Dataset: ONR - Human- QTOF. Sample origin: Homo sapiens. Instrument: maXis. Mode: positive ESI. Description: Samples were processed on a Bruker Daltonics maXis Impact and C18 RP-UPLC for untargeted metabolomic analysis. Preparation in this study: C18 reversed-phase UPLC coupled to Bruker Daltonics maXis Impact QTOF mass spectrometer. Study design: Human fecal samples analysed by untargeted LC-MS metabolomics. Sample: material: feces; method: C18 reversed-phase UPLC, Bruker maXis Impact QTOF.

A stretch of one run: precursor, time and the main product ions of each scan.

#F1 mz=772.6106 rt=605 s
peak 165.0896 86
peak 255.2103 377
peak 256.2138 110
peak 665.5497 201
peak 694.5789 186
peak 695.5828 82
peak 712.5862 999
peak 713.5931 505
peak 714.6044 82
peak 754.6061 152
peak 755.6190 96
peak 769.5369 309
peak 770.5619 137
peak 772.6115 962

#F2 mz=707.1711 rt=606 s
peak 195.0998 23
peak 223.0619 32
peak 223.0958 22
peak 281.0500 23
peak 355.0731 61
peak 357.0712 34
peak 371.0999 24
peak 373.1033 26
peak 421.2234 40
peak 703.4873 42
peak 703.5660 24
peak 704.4927 69
peak 705.5022 197
peak 707.1700 999

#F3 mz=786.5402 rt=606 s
peak 233.1210 8
peak 260.2366 9
peak 284.8129 9
peak 295.1494 9
peak 329.2468 10
peak 411.3705 8
peak 447.2935 11
peak 477.3501 16
peak 783.4705 8
peak 783.5452 30
peak 784.5453 12
peak 784.5905 16
peak 784.6928 8
peak 786.5391 999

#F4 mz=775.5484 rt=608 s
peak 117.0914 415
peak 175.1346 260
peak 331.2094 213
peak 389.2509 212
peak 447.2924 300
peak 505.3336 265
peak 563.3815 247
peak 679.4577 297
peak 712.5889 999
peak 713.5936 592
peak 772.6127 612
peak 773.5175 291
peak 773.6157 409
peak 775.5402 220

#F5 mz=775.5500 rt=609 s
peak 117.0915 404
peak 255.2118 470
peak 389.2519 422
peak 447.2939 665
peak 505.3342 393
peak 563.3801 399
peak 621.4177 351
peak 679.4664 257
peak 694.5812 279
peak 712.5914 999
peak 713.5887 496
peak 772.6108 820
peak 773.5250 438
peak 773.6133 464

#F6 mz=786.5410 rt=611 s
peak 117.0910 7
peak 389.2516 6
peak 506.3393 6
peak 783.5263 7
peak 783.5970 6
peak 784.6141 7
peak 786.5403 999

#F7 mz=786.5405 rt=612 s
peak 389.2520 8
peak 505.3353 6
peak 621.4233 8
peak 726.5632 6
peak 727.5731 6
peak 783.5539 8
peak 784.5548 6
peak 786.5411 999

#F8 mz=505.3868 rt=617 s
peak 184.8895 36
peak 337.2357 21
peak 503.3742 67
peak 505.3877 999

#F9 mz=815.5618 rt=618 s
peak 109.1027 14
peak 151.0717 17
peak 233.1169 20
peak 261.2217 15
peak 335.1815 14
peak 353.1552 13
peak 517.3962 13
peak 547.3554 14
peak 583.3862 14
peak 634.5941 19
peak 812.5698 15
peak 813.4980 19
peak 813.5655 39
peak 815.5635 999

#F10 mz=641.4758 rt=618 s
peak 123.0421 73
peak 133.1048 54
peak 211.0929 391
peak 212.1017 93
peak 233.1164 51
peak 283.2678 148
peak 311.2985 134
peak 312.2982 67
peak 385.1904 57
peak 411.3697 98
peak 603.4455 79
peak 639.4521 250
peak 639.6005 59
peak 641.4746 999

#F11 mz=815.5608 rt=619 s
peak 117.0904 6
peak 186.1253 7
peak 211.0950 8
peak 233.1141 10
peak 293.1373 7
peak 323.1292 6
peak 411.3586 7
peak 621.4349 6
peak 652.5894 7
peak 812.5774 6
peak 813.4438 7
peak 813.5449 23
peak 813.5986 13
peak 815.5609 999

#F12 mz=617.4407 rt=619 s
peak 331.9583 74
peak 333.1677 293
peak 334.1735 64
peak 351.9607 59
peak 393.9717 149
peak 413.9782 81
peak 415.9737 97
peak 455.9896 116
peak 475.9966 164
peak 477.9930 246
peak 540.0068 661
peak 558.0179 240
peak 615.4249 132
peak 617.4395 999

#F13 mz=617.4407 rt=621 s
peak 289.9432 40
peak 331.9564 60
peak 333.1691 191
peak 351.9597 35
peak 393.9724 91
peak 413.9784 63
peak 415.9752 75
peak 455.9879 107
peak 475.9973 114
peak 477.9879 227
peak 540.0073 564
peak 558.0182 173
peak 615.4251 104
peak 617.4405 999

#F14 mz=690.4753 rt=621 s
peak 109.1026 31
peak 135.1165 40
peak 190.9027 59
peak 282.2756 67
peak 313.2744 53
peak 335.2303 30
peak 412.2809 47
peak 552.5385 140
peak 553.5557 55
peak 564.4403 41
peak 687.4549 150
peak 688.4367 53
peak 688.4836 90
peak 690.4714 999

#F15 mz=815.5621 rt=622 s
peak 505.3406 11
peak 813.5417 9
peak 815.5622 999

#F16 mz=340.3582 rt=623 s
peak 125.0065 53
peak 209.0737 76
peak 340.3599 999

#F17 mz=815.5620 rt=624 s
peak 117.0900 5
peak 447.2937 7
peak 563.3722 5
peak 697.5471 7
peak 719.5194 13
peak 720.5234 6
peak 777.4777 7
peak 813.5775 5
peak 815.5610 999

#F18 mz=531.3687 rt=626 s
peak 123.0412 23
peak 223.1259 18
peak 233.1141 16
peak 237.1087 19
peak 375.2950 19
peak 417.2906 15
peak 528.4520 20
peak 529.3182 18
peak 529.3821 38
peak 531.3679 999

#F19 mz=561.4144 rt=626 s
peak 165.0902 15
peak 267.2683 15
peak 275.1593 24
peak 277.1429 20
peak 282.2808 52
peak 302.1843 18
peak 305.1685 13
peak 310.3152 59
peak 558.4324 23
peak 559.1320 19
peak 559.4061 62
peak 559.4722 34
peak 559.5142 49
peak 561.4136 999

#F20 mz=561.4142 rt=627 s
peak 137.0576 18
peak 249.1106 17
peak 275.1235 32
peak 279.1571 25
peak 281.2929 14
peak 282.2829 53
peak 309.3286 24
peak 310.3093 38
peak 327.3346 15
peak 558.4212 18
peak 559.3998 88
peak 559.4675 47
peak 559.5081 53
peak 561.4137 999

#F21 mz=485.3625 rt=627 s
peak 121.0626 39
peak 123.0426 61
peak 161.0916 42
peak 201.0894 767
peak 202.0904 78
peak 219.0997 50
peak 223.0956 33
peak 295.1530 30
peak 296.1548 35
peak 483.2643 55
peak 483.3112 40
peak 485.3601 999

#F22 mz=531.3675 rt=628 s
peak 153.0525 42
peak 184.8851 58
peak 223.1335 119
peak 233.1145 71
peak 249.1440 64
peak 255.1181 44
peak 529.3860 240
peak 529.4484 61
peak 531.3704 999

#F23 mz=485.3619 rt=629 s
peak 123.0414 90
peak 181.0875 42
peak 195.0981 44
peak 201.0885 734
peak 202.0925 144
peak 237.1105 64
peak 255.1171 40
peak 483.3011 38
peak 485.3613 999

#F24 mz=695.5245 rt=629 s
peak 138.0645 48
peak 190.9056 73
peak 264.2705 68
peak 321.2423 267
peak 322.2460 45
peak 323.2504 50
peak 411.3672 73
peak 415.2141 62
peak 552.5382 95
peak 553.5365 55
peak 629.4067 52
peak 692.4914 103
peak 693.4833 246
peak 695.5248 999

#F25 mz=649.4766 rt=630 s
peak 119.0852 42
peak 123.0453 47
peak 128.0312 53
peak 241.1068 42
peak 391.2452 41
peak 392.2472 44
peak 421.2654 106
peak 562.4435 63
peak 563.4572 41
peak 631.4575 55
peak 646.4765 148
peak 647.3885 43
peak 647.4570 389
peak 649.4747 999

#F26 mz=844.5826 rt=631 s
peak 157.1212 9
peak 175.1311 10
peak 181.0809 12
peak 389.2693 10
peak 505.3431 18
peak 677.4592 12
peak 679.4576 13
peak 841.5797 20
peak 842.5917 12
peak 844.5817 999

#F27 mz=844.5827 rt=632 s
peak 99.0798 7
peak 175.1335 13
peak 244.1658 5
peak 357.1473 7
peak 411.3628 8
peak 447.2873 6
peak 505.3280 8
peak 621.4228 9
peak 675.5035 7
peak 679.4871 7
peak 841.5732 8
peak 841.6627 12
peak 842.5548 13
peak 844.5817 999

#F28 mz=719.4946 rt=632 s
peak 137.0582 32
peak 177.1619 31
peak 252.1602 32
peak 308.2953 32
peak 313.2722 32
peak 323.2779 57
peak 341.2832 74
peak 416.3159 194
peak 417.3184 48
peak 433.2229 55
peak 538.5230 53
peak 716.5137 63
peak 717.4955 400
peak 719.4919 999

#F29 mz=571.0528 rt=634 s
peak 142.9396 43
peak 163.0739 36
peak 164.9202 117
peak 179.0657 33
peak 209.0795 39
peak 223.0937 34
peak 239.0877 34
peak 315.1580 346
peak 316.1617 100
peak 319.1875 32
peak 417.3382 159
peak 459.3467 32
peak 569.4415 36
peak 571.0523 999

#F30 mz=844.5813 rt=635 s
peak 142.9403 8
peak 175.1318 5
peak 447.2911 5
peak 505.3365 9
peak 505.3978 6
peak 679.4584 7
peak 844.5825 999

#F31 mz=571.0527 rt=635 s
peak 80.9489 27
peak 121.0990 27
peak 123.0420 33
peak 137.0580 29
peak 164.9205 284
peak 197.0787 28
peak 209.0791 25
peak 291.1557 28
peak 315.1592 244
peak 316.1557 32
peak 417.3383 66
peak 429.3342 37
peak 505.3882 30
peak 571.0533 999

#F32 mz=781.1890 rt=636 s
peak 149.0451 40
peak 281.0486 33
peak 299.0639 108
peak 301.0592 47
peak 355.0700 110
peak 356.0714 86
peak 357.0638 80
peak 359.0294 43
peak 371.1006 33
peak 373.0994 45
peak 431.0896 36
peak 464.2796 38
peak 779.5413 74
peak 781.1883 999

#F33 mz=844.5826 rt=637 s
peak 142.9380 7
peak 389.2523 6
peak 447.2929 6
peak 563.3773 6
peak 679.4749 8
peak 844.5823 999

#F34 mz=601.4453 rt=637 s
peak 315.1577 64
peak 317.1734 999
peak 318.1765 207
peak 319.1843 38
peak 411.3645 26
peak 599.4286 68
peak 601.4448 378

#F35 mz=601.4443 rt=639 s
peak 315.1570 41
peak 317.1736 999
peak 318.1758 205
peak 319.1832 24
peak 411.3635 599
peak 412.3661 192
peak 413.3700 39
peak 599.4277 41
peak 601.4444 289

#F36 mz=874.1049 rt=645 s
peak 124.0864 7
peak 184.8863 7
peak 217.1032 9
peak 389.2495 8
peak 563.3809 10
peak 621.4210 10
peak 679.4575 7
peak 870.6250 7
peak 871.5878 17
peak 872.5968 42
peak 874.1061 999

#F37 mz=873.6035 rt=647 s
peak 117.0917 10
peak 157.1211 7
peak 164.9200 6
peak 175.1352 7
peak 186.1237 8
peak 621.4160 12
peak 679.4725 7
peak 737.5003 7
peak 795.5487 6
peak 853.5864 5
peak 870.6193 8
peak 871.2131 5
peak 871.6313 7
peak 873.6042 999

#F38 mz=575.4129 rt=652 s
peak 81.0316 53
peak 87.0445 61
peak 115.0735 48
peak 197.0791 58
peak 223.0982 53
peak 261.1471 999
peak 262.1490 125
peak 411.3641 188
peak 412.3672 569
peak 413.3730 94
peak 505.3340 58
peak 563.3888 49
peak 573.4515 645
peak 575.4197 217

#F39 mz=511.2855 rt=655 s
peak 121.1014 99
peak 123.1186 53
peak 142.9391 999
peak 144.9320 56
peak 163.0738 53
peak 181.0829 61
peak 201.0895 236
peak 217.1165 55
peak 252.2732 109
peak 267.1158 72
peak 270.2771 97
peak 279.1213 66
peak 494.4971 98
peak 509.2665 200

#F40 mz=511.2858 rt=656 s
peak 111.0432 74
peak 123.1139 64
peak 137.0597 83
peak 142.9390 999
peak 163.0754 64
peak 179.1038 80
peak 201.0880 438
peak 219.0989 81
peak 252.2718 121
peak 270.2766 153
peak 279.1566 67
peak 494.4889 199
peak 495.4940 65
peak 509.2596 134

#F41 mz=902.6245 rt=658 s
peak 164.9241 15
peak 651.8472 14
peak 902.6263 999

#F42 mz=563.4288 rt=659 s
peak 179.0675 31
peak 223.1275 32
peak 264.2675 37
peak 277.1761 49
peak 281.2978 38
peak 282.2786 217
peak 283.2830 37
peak 293.1854 32
peak 299.3045 71
peak 310.3111 151
peak 327.3413 50
peak 560.4420 53
peak 561.4056 178
peak 563.4291 999

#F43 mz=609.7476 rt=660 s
peak 181.0827 17
peak 277.2196 16
peak 280.2617 27
peak 282.2818 24
peak 301.1417 50
peak 310.3104 16
peak 317.1671 25
peak 325.2064 17
peak 355.0717 17
peak 505.3362 14
peak 606.4377 16
peak 607.4042 22
peak 607.4642 68
peak 609.7457 999

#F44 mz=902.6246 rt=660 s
peak 117.0907 17
peak 179.0684 7
peak 233.1831 12
peak 505.3339 17
peak 563.3755 10
peak 679.4787 12
peak 737.4929 10
peak 899.5996 11
peak 900.6230 11
peak 902.6241 999

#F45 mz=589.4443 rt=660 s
peak 142.9391 52
peak 147.1182 21
peak 193.0858 32
peak 267.1233 25
peak 275.1223 28
peak 303.1935 23
peak 310.3135 37
peak 329.1602 25
peak 333.2035 37
peak 558.0193 69
peak 586.0451 25
peak 587.4333 93
peak 587.5503 126
peak 589.4456 999

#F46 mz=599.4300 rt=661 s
peak 123.0426 62
peak 175.1353 60
peak 209.0795 46
peak 315.1572 999
peak 316.1609 207
peak 317.1734 151
peak 319.1848 85
peak 380.2466 61
peak 389.2484 47
peak 395.3652 54
peak 409.2654 64
peak 447.2941 70
peak 467.3099 97
peak 599.4301 687

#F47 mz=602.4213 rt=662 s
peak 315.1583 999
peak 316.1603 275
peak 317.1740 193
peak 319.1902 148
peak 347.2190 157
peak 351.2239 121
peak 380.2442 91
peak 409.2671 135
peak 438.2867 91
peak 445.3661 95
peak 447.2964 110
peak 467.3062 100
peak 599.4251 593
peak 600.4283 368

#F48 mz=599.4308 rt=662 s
peak 313.1994 63
peak 315.1569 999
peak 316.1608 207
peak 317.1689 143
peak 319.1947 73
peak 347.2172 80
peak 351.2226 85
peak 389.2512 64
peak 447.2928 173
peak 467.3116 93
peak 496.3310 70
peak 505.3356 69
peak 597.4493 66
peak 599.4304 627

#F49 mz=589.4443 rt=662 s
peak 87.0422 35
peak 117.0896 39
peak 123.0400 43
peak 137.0579 67
peak 142.9395 82
peak 181.0860 44
peak 331.2227 36
peak 333.2032 41
peak 475.9968 35
peak 558.0208 84
peak 587.4277 169
peak 587.5003 67
peak 587.5508 106
peak 589.4454 999

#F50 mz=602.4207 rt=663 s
peak 117.0905 178
peak 315.1572 999
peak 316.1613 240
peak 317.1754 236
peak 319.1869 340
peak 347.2206 555
peak 389.2505 244
peak 409.2680 225
peak 438.2880 274
peak 447.2973 317
peak 467.3072 194
peak 496.3296 197
peak 599.4315 733
peak 600.4310 564

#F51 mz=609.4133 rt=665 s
peak 123.0409 11
peak 197.0783 10
peak 237.1116 12
peak 251.1309 10
peak 310.3151 13
peak 323.2604 11
peak 329.2121 14
peak 447.2935 11
peak 481.2473 11
peak 606.4448 16
peak 606.5181 47
peak 607.2950 10
peak 607.4564 21
peak 609.4124 999

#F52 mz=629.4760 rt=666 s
peak 123.0408 30
peak 137.0568 25
peak 237.1096 35
peak 315.1564 50
peak 317.1741 999
peak 318.1758 225
peak 319.1850 30
peak 345.2023 54
peak 347.2236 77
peak 355.0732 34
peak 571.5111 30
peak 626.4951 34
peak 627.4719 72
peak 629.4744 453

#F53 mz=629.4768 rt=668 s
peak 317.1735 999
peak 318.1770 162
peak 319.1851 30
peak 345.2037 26
peak 347.2191 25
peak 627.3320 21
peak 627.4697 38
peak 629.4753 341

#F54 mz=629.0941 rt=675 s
peak 195.1018 15
peak 315.1598 21
peak 317.1742 556
peak 318.1767 128
peak 319.1823 22
peak 345.2043 22
peak 347.2172 12
peak 627.4581 32
peak 627.5330 13
peak 629.0952 999

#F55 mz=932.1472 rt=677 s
peak 99.0802 7
peak 175.1325 7
peak 447.3035 8
peak 505.3327 12
peak 621.4293 7
peak 737.5098 10
peak 795.5228 7
peak 929.6741 7
peak 930.6406 14
peak 932.1471 999

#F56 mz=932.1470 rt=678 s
peak 447.2935 6
peak 505.3291 6
peak 621.4291 10
peak 679.4567 6
peak 703.5264 6
peak 795.5437 7
peak 803.4583 7
peak 929.6179 7
peak 930.6378 19
peak 932.1465 999

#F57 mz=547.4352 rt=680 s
peak 123.0438 33
peak 165.0519 21
peak 197.0789 24
peak 263.1221 21
peak 263.1629 999
peak 264.1649 92
peak 265.1671 22
peak 298.3526 45
peak 544.4070 37
peak 545.3604 72
peak 545.4074 160
peak 547.4330 267

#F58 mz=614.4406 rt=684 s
peak 108.0857 23
peak 117.0892 22
peak 135.1151 21
peak 137.1059 24
peak 217.1077 25
peak 267.1228 20
peak 301.1778 84
peak 331.1836 27
peak 333.2012 31
peak 411.3638 999
peak 412.3673 298
peak 413.3678 57
peak 611.4669 35

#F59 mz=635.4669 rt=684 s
peak 123.0426 47
peak 147.1188 23
peak 209.0788 27
peak 225.1095 145
peak 283.2660 32
peak 293.1735 27
peak 320.1892 22
peak 357.2850 33
peak 505.3287 30
peak 632.4918 46
peak 632.5330 36
peak 633.1459 72
peak 633.4645 195
peak 635.4673 999

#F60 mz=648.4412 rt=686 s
peak 123.0414 35
peak 181.0844 21
peak 193.0832 19
peak 237.1081 18
peak 333.2056 25
peak 467.3036 17
peak 628.7701 17
peak 629.0936 18
peak 629.4323 25
peak 629.7661 17
peak 645.4700 63
peak 645.5131 81
peak 646.4775 46
peak 648.4417 999

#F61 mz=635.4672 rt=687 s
peak 80.9468 74
peak 108.0847 75
peak 123.0418 69
peak 197.0806 65
peak 223.0959 84
peak 225.1119 124
peak 293.1723 73
peak 433.3402 102
peak 632.4965 100
peak 633.1541 104
peak 633.3215 94
peak 633.4612 469
peak 633.7562 75
peak 635.4655 999

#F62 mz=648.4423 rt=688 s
peak 123.0417 17
peak 179.1065 12
peak 181.0822 15
peak 217.1056 10
peak 237.1155 12
peak 307.1879 9
peak 333.2050 16
peak 334.2122 10
peak 447.3056 10
peak 590.5110 9
peak 645.5018 51
peak 646.3166 9
peak 646.4996 32
peak 648.4411 999

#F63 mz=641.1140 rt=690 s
peak 117.0913 130
peak 317.1747 999
peak 318.1761 147
peak 351.2253 169
peak 357.2068 114
peak 380.2459 182
peak 389.2522 277
peak 409.2704 180
peak 438.2902 308
peak 447.2955 130
peak 467.3097 164
peak 496.3349 135
peak 505.3409 110
peak 639.4032 109

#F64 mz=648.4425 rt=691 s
peak 361.2334 9
peak 389.2502 7
peak 438.2950 6
peak 467.3064 5
peak 621.4162 7
peak 645.4890 14
peak 646.4753 8
peak 646.5095 11
peak 648.4421 999

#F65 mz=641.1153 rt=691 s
peak 175.1369 184
peak 313.2011 160
peak 317.1734 999
peak 380.2458 182
peak 389.2574 169
peak 409.2679 535
peak 409.7729 179
peak 438.2907 373
peak 438.7915 216
peak 447.2971 207
peak 467.3123 259
peak 496.3333 155
peak 505.3306 169
peak 639.4096 283

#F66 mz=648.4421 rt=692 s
peak 361.2401 5
peak 409.2700 5
peak 645.4938 8
peak 646.4791 7
peak 648.4417 999

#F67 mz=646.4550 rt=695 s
peak 117.0878 258
peak 197.0788 201
peak 317.1721 538
peak 361.2496 218
peak 380.2441 280
peak 389.2535 398
peak 409.2679 485
peak 438.2927 303
peak 447.2927 460
peak 505.3363 298
peak 554.3663 208
peak 563.3860 243
peak 643.4929 999
peak 644.4919 320

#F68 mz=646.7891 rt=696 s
peak 307.1873 602
peak 317.1730 779
peak 331.2112 567
peak 389.2551 708
peak 438.2867 684
peak 447.2970 535
peak 496.3334 577
peak 505.3384 999
peak 563.3714 577
peak 621.4174 992
peak 643.4913 918
peak 643.6010 630
peak 644.4980 606
peak 644.5555 609

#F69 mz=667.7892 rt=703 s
peak 137.0577 17
peak 279.1227 15
peak 311.2952 23
peak 337.2693 13
peak 359.2215 19
peak 496.3237 15
peak 648.1074 54
peak 648.4379 27
peak 648.7750 18
peak 665.4673 35
peak 665.5428 28
peak 665.9487 25
peak 666.2070 82
peak 667.7888 999

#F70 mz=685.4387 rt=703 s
peak 197.0787 67
peak 209.0805 72
peak 337.1621 87
peak 667.4654 82
peak 667.7874 82
peak 682.1282 86
peak 682.4194 67
peak 682.4961 98
peak 682.7945 70
peak 683.4295 116
peak 683.4825 79
peak 683.5272 107
peak 683.5942 110
peak 685.4329 999

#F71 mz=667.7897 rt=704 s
peak 123.0394 12
peak 181.0836 22
peak 193.0823 11
peak 211.0908 9
peak 311.2947 10
peak 365.1888 10
peak 648.1073 23
peak 648.4348 32
peak 665.3693 16
peak 665.4751 12
peak 665.5609 23
peak 665.9558 24
peak 666.2068 47
peak 667.7891 999

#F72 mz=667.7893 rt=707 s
peak 117.0916 5
peak 311.2958 7
peak 409.2712 6
peak 648.4395 7
peak 665.4616 5
peak 665.5306 9
peak 665.5624 10
peak 665.9549 7
peak 666.2142 6
peak 667.7890 999

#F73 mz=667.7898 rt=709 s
peak 123.0410 6
peak 311.2976 6
peak 665.5322 6
peak 666.2083 12
peak 667.7896 999

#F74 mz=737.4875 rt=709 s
peak 80.9493 147
peak 82.9453 76
peak 419.2552 75
peak 653.5120 143
peak 654.5085 64
peak 668.5525 112
peak 675.5034 86
peak 676.4943 67
peak 679.5282 232
peak 680.5391 157
peak 701.5126 999
peak 702.5145 673
peak 703.5189 77
peak 737.4893 118

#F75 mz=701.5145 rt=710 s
peak 123.0417 65
peak 181.0829 63
peak 197.0774 67
peak 208.8949 43
peak 237.1150 50
peak 255.1202 45
peak 385.2383 44
peak 389.2400 53
peak 417.2617 51
peak 419.2529 316
peak 420.2608 247
peak 698.5565 58
peak 699.5278 128
peak 701.5145 999

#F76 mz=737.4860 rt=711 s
peak 80.9486 108
peak 123.0413 73
peak 181.0842 55
peak 419.2588 122
peak 667.5482 90
peak 675.5000 79
peak 679.5264 249
peak 680.5319 126
peak 701.5103 999
peak 702.5179 521
peak 703.5228 107
peak 735.1470 47
peak 735.4997 100
peak 737.4886 138

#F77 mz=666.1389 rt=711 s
peak 123.0405 608
peak 311.2944 999
peak 389.2512 383
peak 409.2649 560
peak 438.2842 396
peak 438.7860 462
peak 447.2929 388
peak 505.3384 469
peak 554.3732 401
peak 563.3712 381
peak 621.4140 436
peak 663.4446 701
peak 663.5081 368
peak 664.4941 413

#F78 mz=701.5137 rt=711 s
peak 181.0832 55
peak 197.0800 44
peak 237.1113 41
peak 389.2341 33
peak 415.2514 60
peak 419.2522 238
peak 420.2625 42
peak 421.2705 37
peak 698.4575 38
peak 698.5521 66
peak 698.6314 42
peak 699.3335 33
peak 699.5439 138
peak 701.5129 999

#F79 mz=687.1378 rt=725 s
peak 559.5228 15
peak 667.4631 18
peak 685.4383 629
peak 687.1367 999

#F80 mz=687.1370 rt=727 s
peak 559.5265 9
peak 685.4383 409
peak 687.1366 999

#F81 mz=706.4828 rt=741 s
peak 209.0844 18
peak 295.1495 24
peak 329.1628 22
peak 380.2407 26
peak 641.5043 24
peak 686.8011 264
peak 687.1364 207
peak 687.4694 112
peak 687.8201 33
peak 688.1387 38
peak 688.4800 18
peak 703.5374 51
peak 704.5153 22
peak 706.4850 999

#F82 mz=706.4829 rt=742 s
peak 117.0935 18
peak 123.0416 27
peak 193.0903 14
peak 281.1398 18
peak 421.2254 14
peak 686.7986 172
peak 687.1389 167
peak 687.4686 75
peak 687.8064 36
peak 688.1398 31
peak 703.4386 19
peak 703.5414 46
peak 704.5624 20
peak 706.4847 999

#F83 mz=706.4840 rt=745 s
peak 137.0566 11
peak 226.9517 11
peak 255.1132 10
peak 329.1560 11
peak 409.7596 8
peak 686.8030 29
peak 687.1360 43
peak 687.4777 16
peak 687.8027 16
peak 703.5184 10
peak 703.5662 22
peak 704.5013 9
peak 704.5558 15
peak 706.4850 999

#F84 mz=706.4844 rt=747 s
peak 137.0571 6
peak 193.0828 7
peak 439.2851 6
peak 447.2856 6
peak 467.8195 6
peak 496.3321 7
peak 686.7959 13
peak 687.1412 18
peak 687.4676 8
peak 687.8000 6
peak 703.4122 8
peak 703.5503 17
peak 704.5732 9
peak 706.4825 999

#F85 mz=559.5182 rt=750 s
peak 123.0446 36
peak 132.9862 24
peak 158.9670 58
peak 181.0851 39
peak 183.0600 23
peak 195.1004 24
peak 197.0826 20
peak 209.0811 20
peak 226.9509 25
peak 311.1469 20
peak 319.1541 25
peak 556.2841 22
peak 557.4919 36
peak 559.5188 999

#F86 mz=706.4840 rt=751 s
peak 447.2972 7
peak 706.4839 999

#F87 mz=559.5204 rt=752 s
peak 158.9651 48
peak 164.0811 26
peak 165.0538 34
peak 181.0815 24
peak 183.0655 32
peak 195.0964 25
peak 197.0789 57
peak 209.0836 37
peak 237.1071 39
peak 293.1364 28
peak 557.2798 26
peak 557.4332 32
peak 557.4949 30
peak 559.5190 999

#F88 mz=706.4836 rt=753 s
peak 380.2434 5
peak 438.2822 5
peak 496.3293 5
peak 703.4430 5
peak 703.5297 6
peak 706.4838 999

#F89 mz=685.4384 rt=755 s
peak 195.0992 17
peak 197.0772 16
peak 209.0768 21
peak 216.9185 23
peak 223.0941 17
peak 239.1263 19
peak 285.1322 19
peak 329.1639 19
peak 403.2528 16
peak 682.5595 38
peak 683.4337 66
peak 683.5414 28
peak 683.6238 40
peak 685.4368 999

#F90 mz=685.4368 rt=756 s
peak 123.0442 52
peak 137.0594 38
peak 197.0760 34
peak 255.1227 42
peak 317.1734 35
peak 325.1627 31
peak 361.2440 22
peak 383.2025 23
peak 682.5677 76
peak 683.3317 25
peak 683.4391 28
peak 683.5170 31
peak 683.6354 60
peak 685.4360 999

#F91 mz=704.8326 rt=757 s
peak 209.0806 572
peak 380.2459 589
peak 389.2438 663
peak 409.2718 655
peak 419.2571 999
peak 438.2870 535
peak 438.7909 978
peak 467.3060 692
peak 467.8135 643
peak 496.3246 626
peak 622.4392 589
peak 701.4390 684
peak 701.5635 829
peak 702.5632 742
